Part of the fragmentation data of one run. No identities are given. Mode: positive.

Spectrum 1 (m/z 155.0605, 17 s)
> 68.018 5
> 95.033 25
> 109.050 100
> 110.058 65
> 111.064 9
> 137.049 13
> 155.060 42

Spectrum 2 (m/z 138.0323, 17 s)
> 65.007 6
> 78.004 20
> 79.012 8
> 80.020 4
> 92.021 46
> 93.029 22
> 94.037 68
> 95.042 5
> 96.017 16
> 110.034 21
> 119.010 4
> 125.023 3
> 136.019 3
> 138.033 100

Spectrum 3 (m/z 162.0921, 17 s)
> 102.064 14
> 114.066 5
> 115.029 10
> 116.037 5
> 116.083 7
> 117.044 26
> 118.047 4
> 128.027 6
> 143.050 31
> 144.058 100
> 145.062 7
> 155.038 11
> 160.075 16
> 162.092 49

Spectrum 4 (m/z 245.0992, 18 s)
> 84.999 11
> 127.026 8
> 136.040 8
> 137.048 38
> 150.057 19
> 151.064 8
> 155.060 11
> 183.057 7
> 184.066 23
> 186.081 100
> 187.084 8
> 209.076 12
> 230.074 30
> 245.098 41

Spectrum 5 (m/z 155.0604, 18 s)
> 68.018 3
> 70.035 1
> 95.033 17
> 96.035 2
> 109.050 100
> 110.058 59
> 111.063 8
> 114.029 1
> 137.047 13
> 138.050 1
> 155.061 55

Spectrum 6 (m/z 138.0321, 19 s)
> 65.008 3
> 78.004 9
> 79.012 11
> 91.997 3
> 92.022 41
> 93.029 12
> 94.037 57
> 95.042 5
> 96.016 4
> 110.034 14
> 123.031 3
> 125.022 5
> 136.016 3
> 138.032 100

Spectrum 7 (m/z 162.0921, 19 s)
> 91.026 8
> 102.066 33
> 115.029 24
> 116.036 13
> 116.084 8
> 117.046 25
> 118.995 5
> 127.032 5
> 142.042 6
> 143.050 39
> 144.058 100
> 145.044 7
> 160.076 14
> 162.092 90

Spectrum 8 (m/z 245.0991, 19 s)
> 84.999 9
> 136.040 7
> 137.048 33
> 150.056 14
> 151.064 8
> 155.063 7
> 163.066 7
> 166.053 8
> 184.065 21
> 186.081 100
> 187.084 6
> 209.076 7
> 230.074 26
> 245.099 54

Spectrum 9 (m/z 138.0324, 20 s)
> 65.008 5
> 78.004 15
> 79.012 10
> 80.017 4
> 92.022 49
> 93.029 21
> 94.038 70
> 95.039 5
> 96.017 7
> 110.034 23
> 119.010 6
> 125.026 4
> 136.015 8
> 138.032 100

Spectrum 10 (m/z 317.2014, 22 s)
> 93.042 43
> 105.043 100
> 107.060 91
> 119.061 91
> 121.077 54
> 131.062 52
> 133.078 84
> 145.078 81
> 157.080 58
> 159.096 82
> 161.077 53
> 169.081 42
> 171.097 42
> 173.114 52

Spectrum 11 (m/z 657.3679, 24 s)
> 190.036 4
> 246.986 3
> 339.153 4
> 339.184 21
> 340.183 5
> 341.199 28
> 342.203 3
> 343.229 3
> 355.186 7
> 355.217 12
> 356.183 3
> 356.216 6
> 357.194 6
> 657.367 100

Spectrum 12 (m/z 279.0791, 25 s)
> 92.022 29
> 93.027 3
> 95.033 4
> 108.019 62
> 109.022 4
> 122.047 10
> 123.054 3
> 124.063 100
> 125.065 5
> 155.990 47
> 186.015 33
> 204.027 50
> 213.098 21
> 279.079 11

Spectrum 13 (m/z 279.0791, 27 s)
> 92.022 33
> 93.028 4
> 95.033 6
> 107.034 4
> 108.019 63
> 109.021 5
> 122.047 8
> 124.063 100
> 125.065 5
> 155.990 40
> 186.015 30
> 204.027 43
> 213.097 19
> 279.079 7

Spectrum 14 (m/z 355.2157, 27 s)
> 79.024 7
> 93.041 12
> 105.041 9
> 119.060 15
> 121.042 11
> 131.064 7
> 133.039 8
> 135.059 10
> 149.077 9
> 159.095 8
> 163.090 9
> 202.091 9
> 210.091 12
> 355.218 100

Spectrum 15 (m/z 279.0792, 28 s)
> 65.009 3
> 92.022 28
> 95.031 4
> 107.034 4
> 108.019 60
> 122.048 11
> 124.063 100
> 125.067 5
> 155.991 32
> 156.993 4
> 186.016 30
> 204.027 42
> 213.097 17
> 279.080 8

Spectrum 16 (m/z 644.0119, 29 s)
> 295.136 5
> 297.214 6
> 325.203 100
> 326.208 13
> 327.219 31
> 328.220 14
> 339.180 21
> 341.200 50
> 342.206 17
> 343.178 5
> 343.232 12
> 373.206 7
> 642.347 8
> 644.008 8

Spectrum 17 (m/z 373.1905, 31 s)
> 107.061 5
> 109.038 4
> 119.060 7
> 123.056 6
> 143.064 6
> 169.078 6
> 173.073 6
> 175.055 4
> 187.094 6
> 201.111 6
> 297.976 5
> 355.175 6
> 371.184 7
> 373.192 100

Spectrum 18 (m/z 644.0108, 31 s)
> 325.205 100
> 326.206 26
> 327.219 52
> 328.221 8
> 329.230 6
> 339.185 39
> 340.185 11
> 341.203 30
> 342.203 30
> 343.180 14
> 343.214 18
> 371.181 6
> 602.013 7
> 644.012 11

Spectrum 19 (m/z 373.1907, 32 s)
> 107.057 6
> 131.062 5
> 133.079 7
> 143.064 8
> 149.075 6
> 157.080 7
> 161.076 6
> 161.114 7
> 177.070 6
> 247.916 5
> 371.145 5
> 371.172 10
> 371.212 7
> 373.190 100

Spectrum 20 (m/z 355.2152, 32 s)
> 95.057 9
> 105.043 8
> 119.063 10
> 121.042 6
> 123.019 6
> 131.061 9
> 143.063 11
> 145.078 11
> 170.089 6
> 171.099 8
> 173.078 12
> 221.102 7
> 353.154 8
> 355.217 100

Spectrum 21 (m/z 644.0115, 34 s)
> 323.184 9
> 325.164 5
> 325.204 100
> 326.208 11
> 327.218 35
> 328.222 6
> 339.185 14
> 340.186 9
> 341.198 53
> 342.206 8
> 343.213 9
> 355.217 6
> 602.017 6
> 644.015 12

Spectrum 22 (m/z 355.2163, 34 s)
> 93.041 7
> 95.022 7
> 121.076 8
> 133.078 9
> 145.077 8
> 159.062 7
> 159.102 11
> 173.113 9
> 180.996 9
> 185.114 8
> 231.122 7
> 353.156 9
> 353.194 8
> 355.216 100

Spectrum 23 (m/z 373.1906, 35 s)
> 93.043 3
> 95.055 2
> 105.042 2
> 107.059 3
> 111.056 4
> 117.046 2
> 135.057 3
> 145.078 2
> 169.081 4
> 187.059 3
> 229.104 3
> 356.250 3
> 371.174 9
> 373.190 100

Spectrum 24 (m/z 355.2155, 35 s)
> 105.041 7
> 129.046 10
> 131.060 7
> 133.079 9
> 135.059 6
> 139.090 7
> 143.064 7
> 145.081 14
> 149.074 6
> 157.079 6
> 177.002 6
> 197.073 6
> 299.186 7
> 355.215 100

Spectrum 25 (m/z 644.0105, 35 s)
> 307.144 22
> 325.167 8
> 325.203 100
> 326.205 18
> 327.192 7
> 327.220 31
> 328.227 14
> 339.182 24
> 341.198 38
> 343.212 12
> 371.184 6
> 389.202 9
> 622.027 7
> 644.005 8

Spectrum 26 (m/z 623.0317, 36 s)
> 289.930 6
> 331.945 9
> 351.950 7
> 393.964 18
> 413.973 10
> 415.967 9
> 455.982 16
> 457.977 6
> 475.990 19
> 477.987 32
> 540.004 86
> 541.007 8
> 558.016 23
> 623.031 100

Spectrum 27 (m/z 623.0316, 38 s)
> 289.932 7
> 331.944 10
> 351.952 7
> 393.964 22
> 413.971 14
> 415.966 12
> 455.982 17
> 457.979 5
> 475.990 18
> 477.986 32
> 540.005 86
> 541.007 10
> 558.015 29
> 623.032 100

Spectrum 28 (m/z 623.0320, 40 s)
> 289.932 7
> 331.944 8
> 351.952 6
> 393.964 17
> 413.972 12
> 415.967 12
> 455.983 16
> 457.980 6
> 475.990 20
> 477.985 29
> 540.004 88
> 541.008 11
> 558.016 27
> 623.032 100

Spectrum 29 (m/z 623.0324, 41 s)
> 289.932 7
> 331.945 13
> 351.952 8
> 393.964 23
> 413.972 14
> 415.966 15
> 455.981 18
> 457.979 7
> 475.990 21
> 477.985 38
> 540.004 90
> 541.007 10
> 558.014 31
> 623.033 100

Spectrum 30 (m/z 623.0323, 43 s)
> 289.931 6
> 331.945 12
> 351.951 7
> 393.965 20
> 413.973 11
> 415.970 9
> 455.984 15
> 457.979 5
> 475.989 19
> 477.987 34
> 540.004 88
> 541.006 11
> 558.015 29
> 623.032 100

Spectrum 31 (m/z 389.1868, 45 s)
> 105.042 8
> 107.061 5
> 119.059 5
> 159.093 5
> 171.065 6
> 202.058 6
> 233.100 6
> 275.114 5
> 329.198 6
> 341.171 13
> 359.181 8
> 371.181 8
> 387.174 17
> 389.186 100

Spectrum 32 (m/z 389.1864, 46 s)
> 109.040 4
> 129.041 4
> 145.078 4
> 171.097 4
> 177.060 5
> 273.136 4
> 275.112 5
> 341.167 4
> 357.165 5
> 359.181 8
> 371.178 6
> 387.173 23
> 387.231 4
> 389.186 100

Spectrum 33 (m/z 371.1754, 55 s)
> 95.057 12
> 100.942 9
> 105.042 10
> 107.061 9
> 131.060 11
> 145.082 9
> 151.093 9
> 165.072 11
> 173.110 9
> 230.144 8
> 311.934 9
> 353.160 9
> 369.195 22
> 371.172 100

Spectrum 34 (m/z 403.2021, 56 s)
> 105.045 6
> 107.058 7
> 159.101 6
> 170.085 5
> 215.090 7
> 233.098 5
> 259.111 9
> 263.127 6
> 341.199 5
> 357.136 5
> 359.170 8
> 389.195 5
> 401.194 5
> 403.202 100

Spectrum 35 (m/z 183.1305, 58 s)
> 72.050 100
> 73.056 17
> 84.931 13
> 97.941 20
> 100.904 13
> 113.938 21
> 118.917 13
> 122.924 6
> 123.054 6
> 131.950 8
> 139.060 8
> 155.062 6
> 158.951 14
> 176.964 13

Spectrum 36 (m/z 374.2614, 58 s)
> 105.043 21
> 119.061 20
> 121.079 14
> 147.099 11
> 157.081 10
> 161.111 11
> 175.089 17
> 197.116 18
> 201.109 18
> 246.907 11
> 247.917 12
> 355.179 15
> 372.175 13
> 374.263 100

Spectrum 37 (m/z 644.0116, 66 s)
> 325.204 100
> 326.211 22
> 327.186 11
> 327.218 55
> 328.220 11
> 339.181 19
> 340.187 10
> 341.199 49
> 342.207 9
> 343.183 10
> 343.215 11
> 345.231 8
> 602.022 12
> 644.014 10

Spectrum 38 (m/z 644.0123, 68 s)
> 325.204 100
> 326.210 33
> 327.220 75
> 328.225 20
> 329.135 6
> 339.181 34
> 340.188 16
> 341.199 42
> 342.208 16
> 343.180 11
> 343.211 12
> 345.232 6
> 357.194 8
> 644.012 18

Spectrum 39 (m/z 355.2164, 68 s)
> 82.045 4
> 105.041 6
> 127.057 5
> 135.057 7
> 161.071 5
> 166.048 5
> 166.073 4
> 189.083 6
> 191.085 5
> 341.164 4
> 353.164 6
> 355.215 100

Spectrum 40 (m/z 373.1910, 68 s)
> 105.044 9
> 107.063 5
> 159.095 10
> 161.080 8
> 185.111 8
> 189.073 6
> 247.921 8
> 288.976 6
> 297.983 8
> 306.977 5
> 353.946 6
> 355.181 9
> 371.175 32
> 373.193 100

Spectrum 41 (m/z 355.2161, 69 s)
> 79.024 4
> 105.043 6
> 107.058 4
> 144.071 5
> 145.078 7
> 157.082 4
> 159.095 6
> 183.100 4
> 197.036 4
> 230.133 4
> 263.061 4
> 313.169 4
> 329.204 4
> 355.215 100

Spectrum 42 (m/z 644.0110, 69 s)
> 323.190 8
> 325.204 100
> 326.207 15
> 327.183 8
> 327.221 56
> 328.217 9
> 339.183 25
> 340.186 7
> 341.198 45
> 342.202 14
> 343.214 9
> 345.230 7
> 389.177 5
> 644.009 15

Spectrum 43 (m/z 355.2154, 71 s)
> 93.043 21
> 111.054 9
> 130.977 13
> 133.078 8
> 134.078 7
> 135.054 10
> 145.083 7
> 148.062 6
> 183.100 9
> 239.073 7
> 283.154 6
> 312.903 8
> 353.161 10
> 355.216 100

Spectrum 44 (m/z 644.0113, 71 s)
> 325.203 100
> 326.206 18
> 327.186 7
> 327.219 49
> 328.224 11
> 329.231 5
> 339.182 36
> 340.185 9
> 341.198 46
> 342.204 14
> 343.214 11
> 344.214 5
> 602.021 7
> 644.013 12

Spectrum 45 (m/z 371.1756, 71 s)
> 95.058 11
> 135.095 9
> 137.076 7
> 141.050 7
> 145.073 8
> 159.098 9
> 189.070 10
> 209.034 9
> 297.977 8
> 313.935 12
> 341.174 8
> 369.155 8
> 369.198 27
> 371.175 100

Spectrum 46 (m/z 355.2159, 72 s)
> 95.023 6
> 121.074 5
> 133.079 8
> 139.052 5
> 157.082 8
> 167.054 5
> 171.097 9
> 173.118 6
> 177.071 5
> 180.996 5
> 193.077 5
> 225.112 5
> 353.162 8
> 355.216 100

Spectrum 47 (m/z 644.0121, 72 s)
> 323.189 7
> 325.204 100
> 326.209 17
> 327.221 51
> 328.224 13
> 329.123 5
> 339.183 22
> 341.200 44
> 342.203 7
> 343.213 17
> 345.232 9
> 357.194 4
> 602.028 6
> 644.010 13

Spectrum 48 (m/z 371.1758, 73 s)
> 91.027 13
> 107.060 11
> 119.060 16
> 143.063 12
> 172.107 14
> 173.076 10
> 175.056 11
> 259.119 10
> 339.147 11
> 341.162 17
> 353.948 16
> 355.181 19
> 369.192 22
> 371.174 100

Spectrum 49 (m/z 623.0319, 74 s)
> 289.931 7
> 331.945 12
> 351.951 8
> 393.964 22
> 413.971 14
> 415.966 11
> 455.980 17
> 457.982 7
> 475.989 21
> 477.986 34
> 540.004 96
> 541.006 11
> 558.016 30
> 623.032 100

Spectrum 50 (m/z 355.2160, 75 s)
> 95.021 5
> 123.095 4
> 135.038 4
> 162.898 3
> 163.063 3
> 178.064 3
> 187.084 3
> 250.934 4
> 266.942 4
> 336.243 5
> 353.160 6
> 355.215 100

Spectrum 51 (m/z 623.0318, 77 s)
> 289.931 5
> 331.944 8
> 351.951 6
> 393.965 21
> 413.973 13
> 415.968 10
> 455.983 18
> 457.979 6
> 475.989 19
> 477.986 33
> 540.004 82
> 541.005 10
> 558.015 31
> 623.031 100

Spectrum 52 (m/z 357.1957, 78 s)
> 133.079 18
> 137.076 7
> 145.079 8
> 158.085 6
> 180.080 6
> 197.114 7
> 214.939 5
> 229.034 6
> 229.148 6
> 270.907 6
> 301.132 8
> 355.178 26
> 355.218 80
> 357.196 100

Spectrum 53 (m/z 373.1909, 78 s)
> 105.043 5
> 107.058 6
> 157.081 5
> 161.108 5
> 163.059 6
> 196.928 5
> 247.916 11
> 271.916 6
> 325.165 5
> 355.177 5
> 371.174 45
> 371.206 18
> 371.258 10
> 373.192 100

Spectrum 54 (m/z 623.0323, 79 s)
> 289.931 5
> 290.916 4
> 331.945 11
> 351.953 7
> 393.965 21
> 413.971 11
> 415.964 11
> 455.982 18
> 475.990 20
> 477.986 34
> 540.005 85
> 541.006 9
> 558.015 30
> 623.032 100

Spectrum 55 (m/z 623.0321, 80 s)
> 289.932 5
> 331.945 9
> 351.951 8
> 393.965 19
> 413.971 12
> 415.966 13
> 455.984 17
> 457.981 5
> 475.989 19
> 477.984 32
> 540.004 83
> 541.007 9
> 558.016 28
> 623.032 100

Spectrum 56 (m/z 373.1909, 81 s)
> 95.021 7
> 121.038 5
> 135.059 6
> 159.094 7
> 227.125 6
> 233.105 5
> 243.935 8
> 247.917 6
> 253.183 7
> 357.203 5
> 371.173 38
> 371.211 8
> 371.257 5
> 373.190 100

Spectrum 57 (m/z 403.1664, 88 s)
> 91.027 36
> 110.007 27
> 115.935 33
> 119.062 39
> 142.956 25
> 160.903 25
> 189.082 36
> 207.093 31
> 233.099 48
> 259.117 39
> 341.199 100
> 357.163 28
> 369.163 53
> 373.164 37

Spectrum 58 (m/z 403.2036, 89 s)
> 133.080 5
> 133.946 4
> 185.114 4
> 231.122 4
> 259.116 29
> 289.096 3
> 301.164 7
> 317.173 3
> 341.172 4
> 341.213 4
> 358.233 4
> 373.163 3
> 401.181 8
> 403.203 100

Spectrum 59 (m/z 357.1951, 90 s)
> 93.042 6
> 105.045 6
> 107.059 6
> 133.080 14
> 155.065 5
> 161.074 6
> 173.112 6
> 183.098 6
> 189.086 6
> 215.088 5
> 283.195 5
> 355.178 39
> 355.215 86
> 357.195 100

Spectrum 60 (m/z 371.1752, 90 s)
> 93.043 5
> 107.057 5
> 123.058 5
> 143.065 5
> 145.081 4
> 159.096 6
> 173.075 6
> 279.967 5
> 350.940 4
> 355.178 6
> 355.951 4
> 369.157 11
> 369.215 6
> 371.177 100

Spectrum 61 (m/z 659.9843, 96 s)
> 325.204 58
> 327.220 23
> 339.189 15
> 340.190 10
> 341.201 100
> 342.203 34
> 343.175 19
> 343.212 38
> 355.177 22
> 355.214 26
> 356.219 14
> 357.197 76
> 358.195 15
> 359.208 26

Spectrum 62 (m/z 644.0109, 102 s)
> 325.205 100
> 326.207 26
> 327.219 71
> 328.222 9
> 329.126 9
> 329.200 8
> 339.183 34
> 340.187 5
> 341.201 64
> 342.202 14
> 343.182 10
> 343.215 17
> 602.023 11
> 644.012 13

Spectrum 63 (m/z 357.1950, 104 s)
> 97.037 6
> 121.076 5
> 143.064 7
> 147.094 6
> 159.060 7
> 161.075 5
> 169.082 7
> 180.081 7
> 341.165 5
> 343.183 6
> 355.180 29
> 355.215 60
> 355.268 5
> 357.195 100

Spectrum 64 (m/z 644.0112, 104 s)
> 325.204 100
> 326.206 24
> 327.218 52
> 328.217 8
> 329.167 4
> 339.184 26
> 340.188 6
> 341.200 41
> 342.208 11
> 343.189 5
> 343.220 8
> 357.197 11
> 602.022 6
> 644.010 29

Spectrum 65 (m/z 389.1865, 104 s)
> 119.062 8
> 145.079 5
> 169.078 8
> 285.171 5
> 341.163 12
> 355.135 6
> 357.161 9
> 359.184 19
> 360.180 6
> 366.860 6
> 371.178 12
> 387.174 24
> 387.208 15
> 389.185 100

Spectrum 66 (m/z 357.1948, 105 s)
> 81.040 6
> 131.060 5
> 133.080 8
> 145.078 13
> 147.059 5
> 149.076 12
> 157.081 10
> 161.076 8
> 171.096 6
> 181.085 5
> 315.182 5
> 355.181 29
> 355.215 58
> 357.196 100

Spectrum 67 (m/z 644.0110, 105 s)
> 324.190 6
> 325.204 100
> 326.205 26
> 327.218 58
> 328.221 13
> 329.197 5
> 339.189 21
> 340.185 17
> 341.201 67
> 342.202 10
> 343.220 18
> 357.194 5
> 602.012 5
> 644.009 20

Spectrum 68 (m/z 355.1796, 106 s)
> 93.042 13
> 109.038 10
> 129.044 7
> 135.056 8
> 143.065 6
> 149.073 7
> 156.071 7
> 157.083 7
> 173.080 6
> 189.106 7
> 223.137 6
> 273.089 5
> 339.185 14
> 355.179 100

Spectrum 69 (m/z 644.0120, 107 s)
> 311.193 7
> 323.188 9
> 325.203 100
> 326.208 19
> 327.220 38
> 328.222 15
> 339.185 22
> 340.188 6
> 341.199 37
> 342.206 17
> 343.207 9
> 357.193 5
> 602.017 5
> 644.004 20

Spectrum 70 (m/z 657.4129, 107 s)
> 323.186 20
> 325.204 100
> 326.210 24
> 327.220 43
> 328.224 11
> 339.184 60
> 341.200 85
> 342.203 15
> 343.216 11
> 355.179 46
> 355.215 31
> 356.218 8
> 357.197 34
> 358.193 9

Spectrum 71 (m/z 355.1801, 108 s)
> 91.025 8
> 93.041 6
> 107.059 7
> 113.072 10
> 119.063 11
> 133.078 7
> 143.061 6
> 147.091 7
> 157.049 6
> 161.075 8
> 165.071 8
> 179.077 5
> 298.205 6
> 355.179 100

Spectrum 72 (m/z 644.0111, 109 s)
> 324.197 5
> 325.204 100
> 326.206 26
> 327.219 50
> 328.226 17
> 339.185 25
> 340.186 8
> 341.201 58
> 342.205 13
> 343.214 15
> 344.209 4
> 357.195 6
> 602.030 6
> 644.012 15

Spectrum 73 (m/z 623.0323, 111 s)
> 289.932 5
> 331.944 10
> 351.952 8
> 393.964 17
> 413.972 11
> 415.967 10
> 455.983 15
> 457.981 6
> 475.990 18
> 477.986 33
> 540.004 78
> 541.007 10
> 558.016 25
> 623.032 100

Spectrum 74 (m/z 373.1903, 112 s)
> 91.030 7
> 100.944 6
> 118.954 7
> 133.072 6
> 157.079 6
> 161.073 7
> 163.091 6
> 175.010 6
> 299.151 8
> 355.178 17
> 357.196 15
> 371.175 38
> 371.208 16
> 373.194 100

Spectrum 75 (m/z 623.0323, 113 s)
> 289.932 6
> 331.945 11
> 351.952 8
> 393.964 20
> 413.972 10
> 415.967 12
> 455.981 14
> 457.980 5
> 475.989 18
> 477.986 32
> 540.004 82
> 541.009 9
> 558.014 28
> 623.032 100

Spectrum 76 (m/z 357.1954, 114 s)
> 81.041 7
> 135.058 8
> 145.078 6
> 147.099 7
> 161.078 6
> 177.069 67
> 189.076 7
> 195.102 6
> 197.115 14
> 203.052 6
> 220.919 7
> 355.179 38
> 355.219 100
> 357.195 57

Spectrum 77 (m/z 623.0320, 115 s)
> 289.933 4
> 331.943 9
> 351.953 6
> 393.964 17
> 395.960 4
> 413.971 10
> 415.966 11
> 455.983 13
> 475.990 17
> 477.986 28
> 540.004 76
> 541.007 9
> 558.015 24
> 623.032 100

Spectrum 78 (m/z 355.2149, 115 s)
> 93.042 5
> 95.057 6
> 107.061 4
> 109.038 4
> 132.060 4
> 153.070 4
> 176.922 4
> 177.067 6
> 267.993 4
> 340.181 5
> 353.177 4
> 355.215 100

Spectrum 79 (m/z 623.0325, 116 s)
> 289.932 5
> 331.945 10
> 351.951 8
> 393.965 17
> 413.972 11
> 415.965 10
> 455.983 17
> 457.979 5
> 475.990 17
> 477.984 32
> 540.004 86
> 541.006 9
> 558.015 25
> 623.032 100

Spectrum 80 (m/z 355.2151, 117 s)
> 84.931 4
> 119.062 8
> 157.082 6
> 161.075 8
> 171.093 4
> 177.070 4
> 195.099 6
> 245.076 5
> 247.049 4
> 284.909 5
> 302.821 4
> 353.163 10
> 353.220 4
> 355.216 100

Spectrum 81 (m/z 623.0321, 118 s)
> 289.931 7
> 331.944 10
> 351.952 8
> 393.964 18
> 413.971 12
> 415.966 11
> 455.983 14
> 457.979 5
> 475.990 20
> 477.986 37
> 540.003 83
> 541.007 10
> 558.016 28
> 623.031 100

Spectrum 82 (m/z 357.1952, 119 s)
> 79.025 8
> 90.949 6
> 119.061 6
> 121.078 6
> 130.978 5
> 149.033 5
> 153.003 6
> 177.112 5
> 339.147 5
> 341.169 5
> 341.248 6
> 355.181 36
> 355.217 89
> 357.195 100

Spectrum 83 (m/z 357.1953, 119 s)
> 109.039 4
> 124.966 4
> 145.083 4
> 149.071 6
> 151.090 4
> 156.072 5
> 160.903 4
> 188.904 5
> 209.114 4
> 289.099 4
> 299.188 4
> 355.180 51
> 355.217 45
> 357.195 100

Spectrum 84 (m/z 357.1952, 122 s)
> 105.043 4
> 107.060 4
> 159.097 4
> 161.000 6
> 161.113 4
> 169.082 3
> 185.112 6
> 197.113 5
> 328.155 5
> 329.138 4
> 339.189 6
> 355.182 31
> 355.213 46
> 357.196 100

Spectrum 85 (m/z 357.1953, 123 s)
> 93.042 4
> 121.076 4
> 157.078 4
> 159.060 5
> 169.082 5
> 173.073 5
> 180.077 5
> 182.095 5
> 196.075 5
> 200.101 4
> 226.030 4
> 355.177 29
> 355.218 31
> 357.194 100

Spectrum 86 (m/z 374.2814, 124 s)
> 85.000 100
> 107.060 17
> 121.077 18
> 133.079 20
> 144.080 22
> 145.078 16
> 159.095 15
> 171.095 19
> 195.158 23
> 297.193 64
> 298.202 20
> 351.949 14
> 372.178 22
> 374.281 100

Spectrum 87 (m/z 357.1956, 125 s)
> 93.041 3
> 107.059 4
> 133.077 4
> 143.065 3
> 145.079 4
> 158.087 4
> 163.094 3
> 173.007 3
> 187.131 3
> 189.042 3
> 189.084 4
> 355.182 19
> 355.217 33
> 357.197 100

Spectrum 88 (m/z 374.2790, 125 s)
> 85.000 100
> 107.057 18
> 131.062 20
> 145.080 22
> 147.060 23
> 166.068 19
> 173.078 33
> 177.072 74
> 177.147 26
> 189.107 19
> 195.160 22
> 297.195 44
> 315.147 19
> 372.179 22

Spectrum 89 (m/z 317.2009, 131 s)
> 93.041 43
> 105.044 99
> 107.059 58
> 119.061 100
> 121.077 53
> 131.062 43
> 133.078 86
> 143.062 44
> 145.079 83
> 147.095 49
> 157.081 67
> 159.095 74
> 161.076 64
> 171.098 54

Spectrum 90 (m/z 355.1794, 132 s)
> 107.059 9
> 133.076 11
> 176.099 12
> 183.097 9
> 205.082 9
> 257.139 8
> 288.916 13
> 291.121 10
> 339.183 9
> 341.180 11
> 353.166 11
> 355.181 100

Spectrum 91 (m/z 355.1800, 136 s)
> 105.042 8
> 115.028 7
> 157.078 7
> 175.130 6
> 178.914 6
> 183.099 6
> 185.117 7
> 199.128 7
> 232.920 7
> 275.884 6
> 277.949 7
> 331.184 6
> 341.252 8
> 355.179 100

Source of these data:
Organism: Sarcophyton trocheliophorum
MS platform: maXis
Material: soft coral crude extract
Setting: Short Drop-Off, outer slope
Extract: dichloromethane-methanol (1:1)
Method: C18 reverse phase, ESI positive, maXis
Latitude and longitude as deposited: 7.26 N, 134.52 E
Project: Sarcophyton coral samples from Palau
